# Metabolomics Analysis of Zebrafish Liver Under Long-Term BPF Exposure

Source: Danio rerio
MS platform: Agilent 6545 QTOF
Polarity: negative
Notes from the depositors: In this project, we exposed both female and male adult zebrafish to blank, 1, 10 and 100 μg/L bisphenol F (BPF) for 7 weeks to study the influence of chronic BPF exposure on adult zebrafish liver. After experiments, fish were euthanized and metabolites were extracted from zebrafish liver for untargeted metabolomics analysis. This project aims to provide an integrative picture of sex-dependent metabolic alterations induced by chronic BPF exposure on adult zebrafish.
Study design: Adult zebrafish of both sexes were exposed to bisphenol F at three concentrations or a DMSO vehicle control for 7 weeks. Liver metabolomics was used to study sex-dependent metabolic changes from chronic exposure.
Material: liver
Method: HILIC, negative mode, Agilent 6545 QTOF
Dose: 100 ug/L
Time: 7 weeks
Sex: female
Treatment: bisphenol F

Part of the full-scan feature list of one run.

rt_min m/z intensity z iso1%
0.35 85.0 3.2e2 - -
0.46 281.0 3.5e2 - -
0.48 196.0 2.9e2 - -
0.51 495.0 2.8e2 - -
0.71 195.9 2.8e2 - -
0.74 154.9 3.9e2 - -
0.74 343.1 2.9e2 - -
0.74 150.0 2.7e2 - -
0.79 232.9 3.2e2 - -
0.79 101.0 2.7e2 - -
0.81 171.1 3.0e2 - -
0.89 381.2 3.4e2 - -
0.94 390.3 3.8e2 - -
0.96 354.2 3.8e2 - -
0.96 929.5 3.6e2 - -
0.96 459.3 3.4e2 - -
1.01 812.5 3.0e2 - -
1.04 784.5 3.4e2 - -
1.06 750.5 3.8e2 - -
1.08 778.5 4.0e2 - -
1.08 884.6 3.3e2 - -
1.11 545.3 3.6e2 - -
1.18 966.0 3.0e2 - -
1.19 85.0 4.0e2 - -
1.22 381.2 3.6e2 - -
1.32 147.0 3.4e2 - -
1.32 296.1 3.3e2 - -
1.36 229.1 4.0e2 - -
1.39 210.9 2.3e2 - -
1.41 562.9 2.9e2 - -
1.41 89.0 2.5e2 - -
1.42 295.0 3.5e2 - -
1.52 762.5 3.1e2 - -
1.56 92.0 3.7e2 - -
1.61 121.0 3.2e2 - -
1.69 846.6 3.7e2 - -
1.69 139.0 3.1e2 - -
1.72 203.9 3.8e2 - -
1.72 848.6 2.5e2 - -
1.74 883.5 3.5e2 - -
1.74 864.5 3.2e2 - -
1.74 533.3 2.7e2 - -
1.77 834.5 2.6e2 - -
1.79 966.0 3.5e2 - -
1.79 895.6 3.4e2 - -
1.79 265.1 2.9e2 - -
1.82 173.0 3.4e2 - -
1.82 241.1 3.2e2 - -
1.84 227.1 3.4e2 - -
1.85 123.9 3.8e2 - -
1.90 188.0 3.5e2 - -
1.94 143.0 3.4e2 - -
1.94 171.1 3.1e2 - -
2.09 672.3 3.3e2 - -
2.17 238.1 2.8e2 - -
2.19 323.1 3.7e2 - -
2.24 89.0 2.7e2 - -
2.25 560.9 3.2e2 - -
2.44 123.9 3.6e2 - -
2.47 189.0 3.6e2 - -
2.50 256.2 3.5e2 - -
2.52 468.1 2.8e2 - -
2.63 188.1 3.2e2 - -
2.67 284.3 3.6e2 - -
2.70 144.0 3.4e2 - -
2.70 222.0 2.9e2 - -
2.70 85.0 2.7e2 - -
2.77 259.1 2.7e2 - -
2.78 256.2 3.0e2 - -
2.82 171.1 3.1e2 - -
2.85 302.1 3.7e2 - -
2.85 477.2 3.6e2 - -
2.92 180.0 3.3e2 - -
2.98 256.2 3.2e2 - -
2.98 384.0 2.6e2 - -
3.02 966.0 3.0e2 - -
3.05 150.0 3.4e2 - -
3.05 297.2 3.3e2 - -
3.13 322.1 2.9e2 - -
3.16 243.1 4.0e2 - -
3.16 594.2 4.0e2 - -
3.16 171.1 3.0e2 - -
3.20 462.2 3.1e2 - -
3.21 421.1 3.8e2 - -
3.23 204.0 3.7e2 - -
3.23 256.2 3.0e2 - -
3.25 123.9 3.8e2 - -
3.26 281.0 4.0e2 - -
3.30 171.1 3.0e2 - -
3.33 150.0 3.1e2 - -
3.36 371.1 3.4e2 - -
3.38 81.0 2.8e2 - -
3.45 125.9 3.2e2 - -
3.51 327.0 2.9e2 - -
3.58 403.9 3.4e2 - -
3.70 258.9 3.0e2 - -
3.70 256.1 2.5e2 - -
3.79 71.0 3.2e2 - -
3.86 347.0 3.3e2 - -
3.88 966.0 2.6e2 - -
